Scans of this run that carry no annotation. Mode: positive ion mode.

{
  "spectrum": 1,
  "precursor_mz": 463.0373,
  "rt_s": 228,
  "masses": [163.1152, 166.1617, 167.1508, 174.0232, 198.1848, 199.1845, 215.2234, 250.1033, 251.1600, 260.1280, 267.2429, 282.2420, 291.1086, 329.1170, 352.1740, 361.1944, 383.2754, 397.6597, 443.2718, 445.2665, 446.2140, 461.2759],
  "heights": [14, 14, 21, 14, 100, 29, 17, 14, 97, 29, 14, 22, 18, 14, 14, 22, 20, 15, 14, 16, 13, 14]
}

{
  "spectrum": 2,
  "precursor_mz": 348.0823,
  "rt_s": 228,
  "masses": [103.0543, 104.0568, 121.0650, 138.0937, 142.1257, 147.0070, 147.0794, 164.0315, 179.1456, 211.0627, 212.1571, 230.1118, 267.1317, 273.1421, 276.2569, 291.6793, 303.1479, 305.1485, 316.1059, 316.2277, 317.2289, 331.1999],
  "heights": [9, 8, 29, 9, 7, 8, 7, 8, 7, 9, 8, 7, 8, 9, 7, 8, 7, 8, 7, 100, 39, 8]
}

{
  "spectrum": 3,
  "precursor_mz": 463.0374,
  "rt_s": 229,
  "masses": [157.1865, 168.1479, 171.0846, 173.1342, 180.0738, 182.0878, 197.1997, 198.1843, 199.1869, 211.1551, 236.2075, 244.1245, 245.0811, 249.2307, 251.1624, 267.1243, 280.1305, 281.2541, 282.2435, 379.2088, 397.1555, 421.1539],
  "heights": [14, 17, 14, 14, 13, 14, 13, 100, 37, 16, 15, 14, 16, 20, 85, 13, 15, 19, 23, 36, 14, 13]
}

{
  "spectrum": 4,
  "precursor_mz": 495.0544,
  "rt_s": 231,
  "masses": [148.1044, 171.1002, 189.0960, 207.1171, 223.1161, 235.1001, 236.1057, 251.0677, 253.1105, 254.1114, 266.1809, 267.1269, 269.0813, 269.1741, 271.1183, 285.1343, 288.2595, 304.1494, 370.1462, 371.1529, 384.6938, 448.2674],
  "heights": [16, 14, 18, 16, 15, 87, 21, 19, 57, 22, 14, 65, 22, 18, 19, 100, 16, 14, 19, 14, 15, 14]
}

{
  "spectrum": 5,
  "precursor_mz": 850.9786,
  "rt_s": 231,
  "masses": [102.0566, 201.0923, 273.1417, 308.2187, 397.2545, 398.4415, 420.2394, 428.1833, 437.1926, 438.1975, 439.2011, 468.4240, 514.5265, 517.2704, 518.2811, 587.2607, 687.1931, 747.2264, 848.2902, 848.4368, 848.5336, 849.4373],
  "heights": [11, 8, 13, 10, 9, 9, 8, 9, 100, 58, 12, 8, 10, 9, 9, 10, 11, 11, 9, 13, 10, 17]
}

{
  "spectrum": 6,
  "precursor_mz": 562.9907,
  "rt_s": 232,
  "masses": [103.0422, 134.0975, 135.1011, 157.0844, 164.1131, 218.1186, 218.1530, 219.1258, 246.1128, 247.1166, 289.2304, 318.1640, 319.1690, 320.1703, 323.1758, 407.1931, 408.2011, 409.2023, 483.3012, 485.3125, 560.9721, 561.1160],
  "heights": [6, 100, 8, 6, 5, 53, 11, 8, 76, 29, 6, 36, 8, 7, 6, 42, 19, 8, 17, 8, 6, 7]
}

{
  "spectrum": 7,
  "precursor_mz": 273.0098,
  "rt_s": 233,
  "masses": [103.0544, 109.1027, 115.0372, 145.0180, 147.9545, 153.0907, 156.1380, 159.9711, 160.9883, 162.1340, 180.1461, 186.0462, 199.1218, 205.0374, 205.1685, 222.0653, 245.1489, 246.1533, 253.1149, 269.1287, 271.0814, 271.1666],
  "heights": [62, 68, 61, 68, 74, 80, 67, 61, 65, 72, 75, 62, 59, 78, 70, 74, 61, 85, 83, 100, 67, 81]
}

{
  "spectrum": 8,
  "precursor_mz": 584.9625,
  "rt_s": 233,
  "masses": [151.0082, 151.0620, 155.1374, 226.1170, 251.1618, 272.1277, 273.1407, 283.1534, 325.1825, 340.1465, 341.6948, 345.1728, 355.1857, 396.1525, 409.1727, 410.1773, 495.2905, 500.2506, 501.2257, 502.2357, 503.2319, 541.2737],
  "heights": [14, 12, 13, 13, 24, 12, 28, 14, 12, 30, 13, 13, 28, 22, 22, 56, 23, 14, 100, 35, 18, 17]
}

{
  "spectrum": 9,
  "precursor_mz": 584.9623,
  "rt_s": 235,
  "masses": [202.0899, 217.1517, 239.1610, 262.2160, 268.0930, 273.1408, 278.1123, 309.1056, 314.1394, 338.1224, 340.1461, 395.1485, 409.1619, 410.1686, 412.1682, 478.2226, 500.2473, 501.2282, 502.2338, 541.2675, 583.2418, 583.2960],
  "heights": [14, 11, 19, 10, 15, 10, 14, 13, 13, 11, 13, 12, 16, 44, 18, 13, 13, 100, 32, 14, 12, 10]
}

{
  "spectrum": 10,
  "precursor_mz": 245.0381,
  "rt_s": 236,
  "masses": [114.9859, 127.0100, 162.1373, 163.0261, 179.1444, 183.1500, 183.1749, 197.1520, 201.9936, 205.1284, 205.1483, 210.1383, 212.9925, 215.0656, 216.1175, 222.0146, 223.0270, 227.2058, 234.0560, 236.1494, 243.0839, 243.1734],
  "heights": [26, 40, 43, 26, 100, 23, 23, 24, 24, 24, 25, 23, 24, 27, 25, 27, 24, 31, 27, 27, 28, 28]
}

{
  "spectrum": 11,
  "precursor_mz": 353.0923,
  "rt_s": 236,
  "masses": [107.8650, 121.0651, 137.0305, 200.1114, 204.0836, 208.1179, 228.0872, 240.0525, 241.1917, 242.0579, 245.1610, 253.1352, 259.2112, 261.1791, 268.1692, 273.2250, 276.1408, 277.1538, 310.1364, 322.2638, 350.2416, 351.2529],
  "heights": [53, 57, 44, 44, 49, 43, 63, 46, 47, 47, 57, 44, 43, 60, 48, 43, 58, 44, 52, 54, 46, 100]
}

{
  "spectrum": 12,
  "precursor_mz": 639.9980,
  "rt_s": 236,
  "masses": [226.9540, 239.1653, 243.9659, 373.0955, 402.1964, 416.1857, 417.1588, 418.1635, 445.2246, 459.2136, 462.2290, 486.1498, 488.5794, 568.2565, 569.2608, 570.2558, 570.2670, 577.3087, 584.2403, 605.2103, 612.3599, 638.3862],
  "heights": [14, 14, 17, 15, 17, 15, 41, 28, 19, 22, 14, 15, 15, 100, 45, 25, 15, 15, 22, 15, 18, 26]
}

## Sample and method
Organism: Cyanobacteria
MS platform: maXis
Preparation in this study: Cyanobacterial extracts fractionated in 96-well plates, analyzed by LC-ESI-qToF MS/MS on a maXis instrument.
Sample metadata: method: LC-ESI-qToF MS/MS, maXis
Data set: Cyanobacteria
